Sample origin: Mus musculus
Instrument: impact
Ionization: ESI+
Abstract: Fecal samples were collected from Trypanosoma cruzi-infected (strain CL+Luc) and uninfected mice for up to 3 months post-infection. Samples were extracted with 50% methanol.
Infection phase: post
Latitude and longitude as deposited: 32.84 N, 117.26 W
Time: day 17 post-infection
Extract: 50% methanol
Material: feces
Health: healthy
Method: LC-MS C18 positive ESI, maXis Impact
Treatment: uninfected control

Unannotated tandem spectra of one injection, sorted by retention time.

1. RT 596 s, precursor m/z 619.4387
87.0490 (53), 99.0850 (27), 108.0902 (49), 115.0801 (52), 117.0945 (75), 157.1255 (44), 175.1372 (63), 233.1776 (35), 313.2031 (28), 331.2130 (34), 389.2542 (95), 395.2522 (26), 405.2501 (47), 419.2655 (37), 447.2934 (100), 477.9877 (31), 505.3362 (60), 535.3467 (27), 540.0057 (85), 558.0184 (39), 563.3767 (57)

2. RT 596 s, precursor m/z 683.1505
87.0486 (30), 99.0854 (40), 108.0913 (43), 115.0810 (43), 117.0943 (100), 133.0896 (34), 137.1120 (25), 157.1267 (48), 175.1374 (39), 233.1769 (30), 347.2062 (24), 361.2206 (21), 389.2516 (29), 405.2483 (26), 419.2641 (29), 429.2863 (21), 447.2924 (30), 449.2768 (20), 463.2884 (23), 477.3019 (27), 505.3365 (31), 535.3471 (21), 563.3745 (23), 679.4508 (55), 679.6967 (40), 679.9487 (21), 680.1146 (29), 680.4541 (32)

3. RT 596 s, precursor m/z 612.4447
117.0953 (100), 175.1362 (80), 331.2118 (42), 351.2237 (34), 361.2191 (35), 380.2462 (50), 389.2546 (83), 395.2534 (59), 409.2697 (42), 409.7682 (34), 419.2641 (79), 424.2740 (71), 424.7735 (41), 438.2906 (57), 447.2938 (94), 453.2957 (70), 467.3118 (35), 477.3059 (48), 482.3167 (71), 511.3406 (41), 535.3479 (38), 609.4023 (93), 609.6489 (66), 609.7325 (44), 609.8995 (50), 610.0717 (41), 610.1505 (34), 610.4000 (36)

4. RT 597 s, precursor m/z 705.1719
115.0796 (29), 117.0956 (90), 133.0902 (40), 157.1253 (36), 175.1357 (64), 331.1986 (27), 349.1869 (43), 389.2504 (56), 407.2275 (30), 418.2545 (40), 438.2883 (29), 447.2878 (73), 447.7797 (29), 476.2999 (53), 505.3266 (64), 534.3400 (37), 563.3687 (47), 621.4124 (49), 648.7741 (28), 679.4599 (38), 682.7928 (87), 683.1284 (100), 683.4620 (71), 683.7984 (32), 702.1282 (48), 702.4680 (28), 702.7980 (42), 703.1329 (46)

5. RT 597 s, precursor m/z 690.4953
89.0646 (48), 99.0844 (46), 115.0796 (32), 117.0953 (100), 133.0901 (48), 157.1256 (34), 175.1369 (82), 177.1175 (35), 367.2204 (33), 380.2478 (34), 389.2524 (50), 396.2459 (51), 425.2657 (37), 447.2914 (72), 454.2859 (45), 483.3059 (42), 505.3377 (36), 512.3279 (39), 541.3479 (38), 563.3762 (38), 621.4229 (34), 634.0935 (63), 634.4279 (48), 634.7659 (46), 687.4505 (77), 687.7856 (67), 688.1207 (71), 688.4564 (62)

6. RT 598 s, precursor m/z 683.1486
87.0497 (46), 99.0847 (38), 108.0906 (56), 115.0794 (60), 117.0956 (100), 133.0902 (52), 137.1093 (35), 157.1273 (77), 175.1367 (78), 233.1776 (58), 389.2552 (61), 419.2664 (32), 446.2905 (33), 447.2929 (62), 479.2800 (31), 491.3194 (29), 505.3379 (54), 537.3257 (32), 549.3619 (34), 563.3753 (54), 593.3862 (31), 621.4163 (51), 653.4100 (35), 679.4600 (56), 679.6952 (51), 680.4616 (44), 681.4531 (34)

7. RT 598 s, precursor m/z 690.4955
115.0793 (37), 117.0952 (100), 133.0904 (50), 157.1249 (36), 175.1368 (75), 177.1172 (32), 233.1787 (38), 305.1602 (32), 363.2008 (35), 367.2222 (36), 389.2528 (72), 396.2439 (50), 409.2675 (35), 425.2635 (47), 447.2957 (54), 454.2857 (49), 483.3076 (39), 490.3172 (33), 505.3373 (35), 512.3254 (41), 563.3795 (33), 634.0940 (36), 634.4304 (37), 668.4499 (39), 687.4518 (50), 687.7881 (49), 688.1199 (49), 688.4539 (34)

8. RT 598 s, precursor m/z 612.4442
117.0945 (84), 175.1357 (62), 313.2004 (41), 351.2262 (36), 361.2234 (43), 366.2344 (47), 371.2413 (35), 380.2465 (52), 389.2540 (76), 395.2540 (66), 409.2683 (66), 419.2648 (63), 424.2737 (73), 424.7745 (36), 438.2907 (62), 447.2943 (100), 453.2943 (81), 453.7993 (44), 477.3043 (43), 482.3166 (60), 505.3335 (60), 511.3396 (44), 563.3757 (41), 609.4026 (84), 609.6486 (72), 609.7407 (36), 609.9037 (55), 610.4099 (36)

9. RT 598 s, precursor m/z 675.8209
99.0852 (18), 115.0796 (25), 117.0950 (50), 133.0903 (31), 157.1260 (24), 175.1374 (34), 374.2316 (19), 377.2173 (18), 389.2531 (27), 395.2521 (17), 403.2525 (24), 409.2673 (17), 431.2805 (17), 432.2733 (32), 438.2892 (19), 447.2926 (32), 461.2945 (20), 490.3156 (26), 505.3344 (26), 519.3329 (30), 619.4159 (22), 619.7530 (18), 672.7780 (51), 673.1107 (35), 673.4465 (52), 673.7836 (30), 673.9548 (75), 674.2050 (100)

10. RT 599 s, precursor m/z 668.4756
87.0491 (48), 99.0837 (33), 108.0908 (52), 115.0786 (43), 117.0946 (100), 133.0883 (28), 157.1258 (60), 166.1341 (23), 175.1361 (83), 233.1786 (38), 361.2209 (22), 371.2412 (27), 377.2146 (25), 389.2547 (54), 405.2484 (32), 419.2563 (24), 424.2778 (26), 433.2811 (29), 435.2526 (25), 447.2956 (56), 477.3044 (34), 505.3381 (41), 549.3606 (23), 563.3757 (30), 593.3890 (27), 621.4141 (29), 665.4354 (29), 665.7800 (26)

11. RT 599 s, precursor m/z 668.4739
87.0488 (41), 89.0640 (22), 99.0847 (46), 108.0906 (60), 115.0798 (37), 117.0954 (100), 133.0901 (31), 137.1103 (33), 157.1270 (57), 166.1294 (22), 175.1363 (63), 233.1774 (30), 313.2027 (26), 319.1757 (24), 371.2436 (22), 377.2172 (25), 389.2535 (38), 419.2595 (32), 435.2570 (23), 447.2970 (42), 449.2748 (25), 493.2999 (30), 505.3362 (31), 563.3745 (25), 609.3845 (22), 621.4167 (28), 651.4293 (27), 665.4398 (30)

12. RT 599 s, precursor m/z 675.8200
87.0482 (18), 115.0798 (19), 117.0953 (53), 133.0899 (25), 157.1249 (22), 175.1363 (30), 374.2303 (19), 377.2217 (19), 380.2496 (20), 389.2517 (33), 403.2531 (30), 409.2710 (23), 432.2733 (30), 435.2586 (17), 447.2914 (30), 461.2965 (27), 467.3126 (19), 490.3154 (25), 505.3360 (24), 519.3362 (19), 548.3599 (17), 619.4143 (18), 621.4196 (21), 672.7810 (31), 673.1126 (29), 673.4475 (35), 673.9543 (58), 674.2052 (100)

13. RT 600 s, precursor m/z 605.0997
87.0497 (39), 99.0834 (26), 108.0901 (72), 115.0797 (35), 117.0959 (100), 137.1106 (25), 157.1267 (46), 166.1322 (21), 175.1363 (75), 233.1779 (47), 313.2013 (21), 331.2125 (21), 371.2456 (22), 375.2373 (33), 389.2499 (40), 419.2659 (30), 433.2757 (34), 447.2949 (93), 448.3014 (21), 460.3053 (24), 477.3069 (28), 491.3152 (25), 505.3372 (60), 563.3768 (52), 603.4189 (54)

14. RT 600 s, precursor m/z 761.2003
99.0849 (49), 115.0796 (40), 117.0947 (73), 133.0903 (51), 157.1254 (59), 175.1356 (81), 380.2486 (79), 389.2499 (68), 409.2714 (66), 409.7695 (65), 438.2895 (98), 438.7897 (48), 447.2968 (72), 467.3124 (100), 467.8116 (68), 496.3297 (72), 496.8326 (54), 505.3308 (62), 525.3528 (66), 525.8541 (58), 554.3759 (61), 554.8715 (47), 563.3704 (47), 583.8951 (44), 621.4154 (43), 679.4617 (44), 707.1340 (47), 737.5032 (54)

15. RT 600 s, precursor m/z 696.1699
99.0852 (6), 117.0954 (14), 133.0901 (6), 175.1367 (9), 233.1786 (7), 313.2040 (6), 363.2029 (5), 389.2521 (11), 409.2698 (8), 425.2635 (6), 447.2947 (14), 454.2879 (7), 467.3126 (7), 483.3036 (6), 505.3376 (10), 541.3485 (6), 563.3759 (8), 621.4161 (9), 653.4064 (6), 668.4560 (8), 679.4604 (14), 692.4598 (69), 692.7929 (100), 693.1281 (87), 693.4612 (31), 693.7935 (15)

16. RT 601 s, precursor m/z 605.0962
87.0485 (53), 99.0844 (45), 108.0904 (34), 115.0796 (47), 117.0943 (70), 175.1360 (59), 233.1815 (36), 331.2125 (35), 373.2363 (33), 375.2338 (33), 389.2523 (79), 402.2633 (36), 431.2829 (32), 433.2823 (43), 447.2957 (84), 489.3197 (35), 491.3230 (49), 505.3345 (75), 563.3810 (49), 603.4121 (100)

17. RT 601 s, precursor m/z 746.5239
87.0489 (44), 89.0647 (38), 99.0849 (28), 108.0900 (70), 115.0801 (66), 117.0951 (100), 133.0902 (49), 137.1107 (34), 157.1262 (87), 175.1364 (64), 177.1160 (31), 233.1776 (50), 505.3330 (28), 563.3821 (33), 621.4125 (34), 679.4590 (32), 692.4592 (59), 697.4688 (30), 697.8057 (29), 739.4799 (29), 743.0184 (37), 743.5049 (66), 743.7526 (39), 743.8271 (27), 744.0009 (55), 744.2547 (36), 744.4971 (32), 744.8353 (27)

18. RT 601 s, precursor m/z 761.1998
115.0796 (37), 117.0951 (100), 157.1254 (53), 175.1366 (68), 186.1277 (40), 380.2434 (36), 389.2511 (46), 409.2671 (63), 409.7712 (51), 438.2910 (83), 438.7942 (56), 439.2889 (41), 447.2921 (73), 467.3118 (86), 467.8148 (62), 468.3119 (42), 496.3287 (67), 496.8354 (42), 505.3288 (39), 525.3557 (56), 525.8571 (51), 554.3793 (38), 554.8823 (42), 621.4186 (33), 679.4620 (42), 707.1337 (34), 737.5020 (34), 746.5012 (49)

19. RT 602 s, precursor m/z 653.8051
87.0493 (44), 99.0848 (38), 108.0904 (45), 115.0795 (37), 117.0955 (100), 133.0899 (18), 137.1111 (25), 157.1259 (49), 175.1364 (70), 177.1196 (22), 186.1261 (19), 233.1785 (34), 313.1993 (31), 347.2048 (24), 371.2420 (19), 389.2524 (46), 391.2325 (32), 417.2645 (18), 433.2798 (20), 447.2943 (47), 449.2727 (20), 463.2862 (28), 505.3359 (47), 507.3149 (20), 563.3771 (42), 621.4158 (32), 651.9323 (26), 652.1884 (23)

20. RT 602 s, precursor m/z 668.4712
87.0491 (49), 99.0852 (38), 115.0803 (50), 117.0950 (86), 157.1268 (54), 175.1379 (79), 233.1773 (39), 313.2022 (47), 380.2478 (34), 381.2392 (33), 389.2526 (70), 409.2677 (39), 410.2582 (35), 439.2809 (34), 447.2943 (100), 468.3030 (40), 468.8042 (35), 497.3241 (40), 505.3362 (82), 526.3391 (34), 563.3773 (62), 621.4213 (55)

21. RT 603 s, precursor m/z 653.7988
87.0493 (44), 99.0846 (42), 108.0904 (44), 115.0789 (44), 117.0952 (100), 133.0900 (33), 137.1102 (29), 157.1264 (60), 166.1303 (30), 175.1370 (91), 233.1777 (47), 313.2005 (26), 331.2115 (32), 347.2090 (26), 371.2428 (31), 389.2538 (52), 391.2302 (31), 405.2433 (26), 446.2888 (27), 447.2939 (86), 449.2727 (34), 463.2859 (26), 505.3355 (49), 507.3172 (29), 563.3772 (47), 579.3701 (27), 621.4186 (47), 652.1955 (45)

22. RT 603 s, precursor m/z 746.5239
87.0500 (42), 99.0846 (39), 108.0907 (27), 115.0798 (43), 117.0949 (100), 133.0917 (19), 137.1103 (24), 144.0831 (18), 157.1265 (46), 175.1368 (59), 177.1152 (20), 233.1801 (28), 291.2192 (21), 371.2416 (22), 389.2533 (28), 395.2485 (20), 447.2926 (35), 505.3291 (26), 519.3386 (19), 563.3784 (36), 679.4664 (25), 692.4517 (23), 731.4913 (35), 731.8341 (29), 743.5008 (28), 743.7528 (43), 744.0032 (25), 744.4932 (19)

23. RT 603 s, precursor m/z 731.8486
87.0489 (46), 89.0651 (32), 99.0848 (55), 115.0798 (50), 117.0954 (100), 133.0900 (66), 157.1263 (59), 175.1364 (79), 177.1161 (41), 233.1785 (30), 391.2340 (42), 405.2481 (32), 410.2601 (33), 419.2632 (39), 432.2754 (30), 435.2594 (35), 446.2893 (30), 447.2943 (39), 677.4442 (47), 677.7833 (69), 678.1193 (30), 681.4369 (31), 682.7910 (65), 695.4529 (35), 712.4765 (42), 728.4945 (34), 729.4943 (47), 729.8268 (30)

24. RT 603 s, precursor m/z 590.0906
87.0491 (50), 99.0856 (32), 108.0899 (83), 115.0798 (46), 117.0948 (88), 137.1111 (49), 157.1256 (44), 166.1321 (37), 175.1363 (55), 186.1275 (27), 233.1786 (38), 313.2026 (31), 331.2155 (28), 371.2387 (30), 375.2384 (24), 389.2563 (98), 409.2711 (20), 429.2842 (25), 433.2826 (35), 447.2945 (73), 448.2978 (32), 505.3362 (82), 545.3681 (21), 549.3632 (21), 563.3795 (57), 587.5549 (100), 587.6354 (30), 588.5502 (54)

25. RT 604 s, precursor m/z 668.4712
117.0954 (78), 157.1276 (44), 175.1366 (66), 233.1777 (40), 380.2504 (44), 389.2527 (83), 409.2687 (43), 410.2622 (51), 438.2874 (40), 439.2846 (47), 447.2941 (100), 467.3070 (39), 468.3042 (56), 497.3246 (55), 505.3388 (93), 526.3456 (48), 563.3763 (62), 621.4219 (63), 623.3997 (38)

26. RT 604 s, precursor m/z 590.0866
87.0485 (24), 99.0840 (23), 108.0896 (39), 115.0802 (40), 117.0954 (53), 137.1105 (32), 157.1272 (36), 166.1324 (32), 175.1360 (51), 233.1770 (29), 313.2003 (25), 331.2090 (36), 380.2486 (26), 389.2529 (83), 438.2896 (30), 447.2979 (82), 505.3324 (36), 563.3769 (45), 587.5488 (100), 587.6402 (25), 588.5555 (32)

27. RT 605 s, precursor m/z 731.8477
87.0485 (40), 89.0630 (33), 99.0852 (47), 115.0796 (36), 117.0961 (100), 137.1120 (32), 157.1275 (57), 175.1370 (77), 177.1182 (34), 233.1800 (46), 389.2504 (38), 391.2320 (31), 419.2671 (35), 446.2831 (37), 447.2815 (35), 468.3028 (32), 490.3138 (32), 505.3301 (39), 519.3476 (33), 563.3749 (43), 621.4030 (35), 653.4368 (42), 653.7782 (35), 677.4505 (38), 677.7924 (33), 716.8178 (54)

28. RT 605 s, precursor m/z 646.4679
117.0956 (100), 133.0909 (48), 157.1257 (44), 175.1367 (69), 233.1777 (38), 313.2005 (43), 331.2147 (37), 351.2294 (38), 359.2259 (39), 380.2498 (42), 388.2468 (77), 389.2530 (83), 405.2517 (57), 409.2719 (62), 417.2673 (71), 438.2916 (47), 446.2891 (79), 446.7899 (45), 447.2943 (99), 463.2891 (40), 467.3139 (67), 475.3093 (72), 475.8146 (41), 504.3320 (64), 504.8320 (39), 505.3364 (63), 643.7603 (39), 644.0967 (37)

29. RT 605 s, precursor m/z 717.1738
87.0487 (47), 99.0860 (57), 108.0909 (57), 115.0794 (55), 117.0949 (100), 133.0897 (41), 157.1268 (52), 175.1373 (62), 177.1165 (32), 233.1790 (60), 388.2476 (34), 405.2457 (42), 417.2625 (41), 419.2653 (34), 447.2958 (48), 463.2903 (31), 505.3371 (31), 535.3536 (34), 623.4016 (35), 663.1119 (35), 668.1223 (35), 681.4388 (36), 697.4707 (35), 697.8083 (33), 709.4704 (33), 714.1324 (36), 714.4734 (37), 715.4709 (50)

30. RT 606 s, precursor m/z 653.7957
87.0494 (45), 99.0860 (41), 108.0906 (36), 115.0793 (35), 117.0955 (100), 157.1086 (32), 157.1260 (33), 175.1368 (57), 233.1783 (39), 313.2034 (31), 388.2485 (33), 389.2556 (64), 405.2495 (40), 417.2675 (41), 446.2897 (37), 447.2953 (100), 475.3123 (31), 505.3353 (75), 563.3802 (55), 621.4208 (74), 637.4142 (38), 651.9460 (32), 652.1934 (42)
